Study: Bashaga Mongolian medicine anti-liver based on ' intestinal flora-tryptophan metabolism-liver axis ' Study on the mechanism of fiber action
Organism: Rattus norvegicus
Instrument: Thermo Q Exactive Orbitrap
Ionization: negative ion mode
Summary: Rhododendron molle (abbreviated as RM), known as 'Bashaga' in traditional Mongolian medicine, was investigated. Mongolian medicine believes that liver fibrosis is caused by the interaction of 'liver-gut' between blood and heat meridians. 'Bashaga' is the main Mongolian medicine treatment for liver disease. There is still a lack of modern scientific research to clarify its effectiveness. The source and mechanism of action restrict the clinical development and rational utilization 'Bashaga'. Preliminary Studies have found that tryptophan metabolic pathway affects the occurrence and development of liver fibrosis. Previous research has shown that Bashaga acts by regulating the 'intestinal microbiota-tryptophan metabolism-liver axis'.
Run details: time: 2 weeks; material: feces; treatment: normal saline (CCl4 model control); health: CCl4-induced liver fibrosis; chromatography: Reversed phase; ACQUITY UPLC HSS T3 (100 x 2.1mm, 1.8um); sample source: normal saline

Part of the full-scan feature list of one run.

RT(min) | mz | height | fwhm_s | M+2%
11.61 | 231.899 | 5.0e4 | 13 | -
11.61 | 202.862 | 3.9e4 | 11 | -
11.61 | 206.950 | 2.1e4 | 23 | -
11.61 | 203.862 | 1.8e4 | 32 | -
11.61 | 115.910 | 1.7e4 | 19 | -
11.64 | 249.997 | 2.7e5 | 75 | -
11.64 | 198.864 | 2.4e5 | 47 | -
11.64 | 371.861 | 2.2e5 | 34 | -
11.64 | 423.348 | 1.9e5 | 8 | -
11.64 | 519.242 | 1.6e5 | 15 | -
11.64 | 408.791 | 9.0e4 | 19 | -
11.64 | 386.237 | 8.8e4 | 21 | -
11.64 | 119.024 | 4.5e4 | 19 | -
11.64 | 482.792 | 4.3e4 | 11 | -
11.64 | 652.746 | 4.1e4 | 21 | -
11.64 | 228.853 | 2.4e4 | 19 | -
11.64 | 272.776 | 2.3e4 | 34 | -
11.68 | 106.040 | 2.2e5 | 9 | -
11.68 | 397.814 | 8.4e4 | 30 | -
11.68 | 270.778 | 6.9e4 | 13 | -
11.68 | 611.888 | 4.0e4 | 43 | -
11.68 | 733.753 | 3.1e4 | 23 | -
11.68 | 346.930 | 2.0e4 | 28 | -
11.71 | 558.924 | 3.5e5 | 15 | 24
11.71 | 137.891 | 3.5e5 | 15 | -
11.71 | 368.937 | 1.3e5 | 15 | -
11.71 | 237.817 | 1.1e5 | 30 | -
11.71 | 904.853 | 1.0e5 | 9 | -
11.71 | 356.956 | 8.3e4 | 41 | -
11.71 | 220.822 | 7.7e4 | 38 | -
11.71 | 535.858 | 7.6e4 | 9 | -
11.71 | 654.458 | 7.4e4 | 13 | -
11.71 | 818.730 | 6.7e4 | 9 | -
11.71 | 567.768 | 6.5e4 | 17 | -
11.71 | 219.825 | 6.4e4 | 13 | -
11.71 | 200.885 | 6.2e4 | 6 | -
11.71 | 254.794 | 5.9e4 | 19 | -
11.71 | 471.267 | 5.7e4 | 30 | -
11.71 | 578.746 | 5.3e4 | 19 | -
11.71 | 574.455 | 4.8e4 | 24 | -
11.71 | 493.299 | 4.8e4 | 11 | -
11.71 | 714.789 | 4.7e4 | 6 | -
11.71 | 708.938 | 4.4e4 | 15 | -
11.71 | 903.706 | 4.2e4 | 15 | -
11.71 | 603.463 | 4.0e4 | 17 | -
11.71 | 143.035 | 2.4e4 | 51 | -
11.71 | 486.286 | 2.4e4 | 19 | -
11.71 | 487.873 | 2.4e4 | 15 | -
11.71 | 514.935 | 2.4e4 | 11 | -
11.71 | 244.985 | 2.0e4 | 11 | -
11.71 | 251.092 | 1.9e4 | 17 | -
11.75 | 226.830 | 3.8e5 | 64 | -
11.75 | 502.850 | 8.9e4 | 51 | -
11.75 | 200.954 | 6.9e4 | 15 | -
11.75 | 360.715 | 6.8e4 | 21 | -
11.75 | 526.911 | 6.4e4 | 43 | -
11.75 | 161.884 | 4.4e4 | 32 | -
11.75 | 509.294 | 2.3e4 | 11 | -
11.75 | 251.000 | 1.9e4 | 26 | -
11.79 | 341.270 | 7.1e4 | 6 | -
11.79 | 672.804 | 5.6e4 | 15 | -
11.79 | 566.101 | 5.3e4 | 17 | -
11.79 | 400.856 | 5.1e4 | 13 | -
11.79 | 343.921 | 4.5e4 | 21 | -
11.79 | 231.934 | 1.8e4 | 13 | -
11.79 | 280.983 | 1.4e4 | 28 | -
11.82 | 525.325 | 2.4e5 | 13 | -
11.82 | 566.276 | 8.7e4 | 15 | -
11.82 | 441.934 | 6.8e4 | 51 | -
11.82 | 266.985 | 4.5e4 | 47 | -
11.82 | 610.302 | 4.1e4 | 11 | -
11.82 | 736.232 | 2.0e4 | 11 | -
11.86 | 116.024 | 9.2e4 | 68 | -
11.86 | 223.872 | 6.4e4 | 34 | -
11.86 | 224.803 | 4.0e4 | 36 | -
11.86 | 258.943 | 3.4e4 | 30 | -
11.86 | 436.940 | 3.2e4 | 62 | -
11.86 | 104.024 | 3.1e4 | 34 | -
11.86 | 218.901 | 2.7e4 | 23 | -
11.86 | 147.012 | 2.0e4 | 28 | -
11.86 | 235.896 | 1.8e4 | 53 | -
11.89 | 135.894 | 3.9e5 | 19 | -
11.89 | 221.874 | 9.6e4 | 30 | -
11.89 | 211.882 | 6.0e4 | 32 | -
11.89 | 240.902 | 4.6e4 | 11 | -
11.89 | 123.901 | 3.4e4 | 23 | -
11.89 | 101.980 | 2.2e4 | 49 | -
11.89 | 737.723 | 2.1e4 | 34 | -
11.93 | 353.200 | 1.1e5 | 11 | -
11.93 | 417.873 | 8.9e4 | 53 | -
11.93 | 511.274 | 7.2e4 | 17 | -
11.93 | 146.960 | 6.4e4 | 34 | -
11.93 | 131.035 | 3.5e4 | 45 | -
11.93 | 199.911 | 2.1e4 | 19 | -
11.96 | 365.902 | 1.7e5 | 79 | -
11.96 | 245.904 | 1.4e5 | 17 | -
11.96 | 505.263 | 9.5e4 | 11 | -
11.96 | 159.886 | 8.6e4 | 45 | -
11.96 | 362.714 | 6.4e4 | 43 | -
11.96 | 334.975 | 4.7e4 | 36 | -
11.96 | 512.277 | 4.0e4 | 13 | -
11.96 | 154.040 | 1.2e4 | 24 | -
12.00 | 137.009 | 1.5e5 | 71 | -
12.00 | 517.226 | 1.4e5 | 11 | -
12.00 | 403.903 | 8.1e4 | 43 | -
12.00 | 450.880 | 7.6e4 | 43 | -
12.00 | 757.782 | 5.4e4 | 24 | -
12.00 | 668.473 | 1.5e4 | 21 | -
12.04 | 173.965 | 8.3e4 | 36 | -
12.04 | 190.937 | 5.2e4 | 39 | -
12.04 | 658.835 | 3.9e4 | 36 | -
12.04 | 318.925 | 3.4e4 | 22 | -
12.04 | 743.813 | 2.1e4 | 13 | -
12.07 | 382.221 | 2.7e5 | 9 | -
12.07 | 397.168 | 2.5e5 | 9 | -
12.07 | 453.395 | 1.8e5 | 13 | -
12.07 | 552.176 | 9.0e4 | 9 | -
12.07 | 527.304 | 4.5e4 | 11 | -
12.07 | 809.795 | 4.1e4 | 73 | -
12.07 | 259.813 | 2.1e4 | 24 | -
12.07 | 207.102 | 1.6e4 | 11 | -
12.07 | 507.314 | 1.5e4 | 15 | -
12.11 | 106.040 | 1.4e5 | 9 | -
12.11 | 145.050 | 3.7e4 | 28 | -
12.11 | 136.969 | 1.8e4 | 15 | -
12.14 | 469.886 | 2.0e5 | 105 | -
12.14 | 146.959 | 8.1e4 | 83 | -
12.14 | 560.858 | 7.8e4 | 9 | -
12.14 | 194.010 | 4.5e4 | 43 | -
12.14 | 211.026 | 4.0e4 | 19 | -
12.14 | 155.035 | 3.3e4 | 56 | -
12.14 | 730.813 | 3.2e4 | 32 | -
12.14 | 603.462 | 1.6e4 | 11 | -
12.18 | 826.786 | 3.3e5 | 62 | -
12.18 | 220.948 | 3.2e5 | 41 | -
12.18 | 106.003 | 2.1e5 | 49 | -
12.18 | 218.906 | 2.1e5 | 36 | -
12.18 | 197.906 | 1.9e5 | 60 | -
12.18 | 554.863 | 1.5e5 | 92 | -
12.18 | 243.889 | 1.5e5 | 47 | -
12.18 | 241.899 | 1.3e5 | 30 | -
12.18 | 475.881 | 1.0e5 | 39 | -
12.18 | 639.841 | 9.6e4 | 62 | -
12.18 | 511.310 | 8.9e4 | 9 | -
12.18 | 245.889 | 8.8e4 | 45 | -
12.18 | 552.898 | 8.4e4 | 21 | -
12.18 | 195.905 | 8.4e4 | 11 | -
12.18 | 488.881 | 7.8e4 | 28 | -
12.18 | 171.030 | 6.2e4 | 36 | -
12.18 | 175.025 | 6.0e4 | 34 | -
12.18 | 672.804 | 5.8e4 | 17 | -
12.18 | 233.947 | 5.2e4 | 41 | -
12.18 | 402.895 | 4.6e4 | 19 | -
12.18 | 705.812 | 4.5e4 | 26 | -
12.18 | 176.046 | 4.5e4 | 19 | -
12.18 | 266.043 | 4.3e4 | 30 | -
12.18 | 169.999 | 3.8e4 | 30 | -
12.18 | 149.986 | 3.7e4 | 21 | -
12.18 | 244.000 | 3.4e4 | 43 | -
12.18 | 308.816 | 1.8e4 | 15 | -
12.18 | 147.013 | 1.3e4 | 17 | -
12.22 | 250.892 | 1.4e5 | 58 | -
12.22 | 247.899 | 1.3e5 | 53 | -
12.22 | 203.020 | 1.2e5 | 30 | -
12.22 | 996.740 | 1.1e5 | 47 | -
12.22 | 587.827 | 7.4e4 | 47 | -
12.22 | 118.003 | 6.4e4 | 30 | -
12.22 | 305.926 | 6.2e4 | 24 | -
12.22 | 109.998 | 6.1e4 | 13 | -
12.22 | 236.979 | 5.3e4 | 17 | -
12.22 | 230.881 | 4.7e4 | 13 | -
12.22 | 124.954 | 4.4e4 | 11 | -
12.22 | 133.998 | 2.4e4 | 30 | -
12.22 | 245.022 | 2.0e4 | 11 | -
12.25 | 244.896 | 3.7e5 | 53 | -
12.25 | 169.015 | 2.4e5 | 47 | -
12.25 | 249.892 | 2.3e5 | 58 | -
12.25 | 142.923 | 2.2e5 | 26 | -
12.25 | 182.918 | 2.1e5 | 15 | -
12.25 | 196.026 | 1.4e5 | 43 | -
12.25 | 132.019 | 1.3e5 | 34 | -
12.25 | 141.020 | 1.3e5 | 39 | -
12.25 | 421.226 | 1.2e5 | 13 | -
12.25 | 390.904 | 1.1e5 | 36 | -
12.25 | 121.003 | 1.0e5 | 28 | -
12.25 | 107.955 | 9.8e4 | 17 | -
12.25 | 188.903 | 9.3e4 | 11 | -
12.25 | 147.962 | 8.8e4 | 21 | -
12.25 | 228.904 | 8.6e4 | 24 | -
12.25 | 184.914 | 7.7e4 | 11 | -
12.25 | 199.901 | 7.6e4 | 56 | -
12.25 | 115.886 | 7.5e4 | 13 | -
12.25 | 117.018 | 7.0e4 | 6 | -
12.25 | 109.003 | 7.0e4 | 13 | -
12.25 | 197.010 | 6.4e4 | 24 | -
12.25 | 107.024 | 6.0e4 | 28 | -
12.25 | 573.858 | 6.0e4 | 58 | -
12.25 | 165.916 | 5.2e4 | 15 | -
12.25 | 346.930 | 5.1e4 | 9 | -
12.25 | 363.987 | 4.9e4 | 38 | -
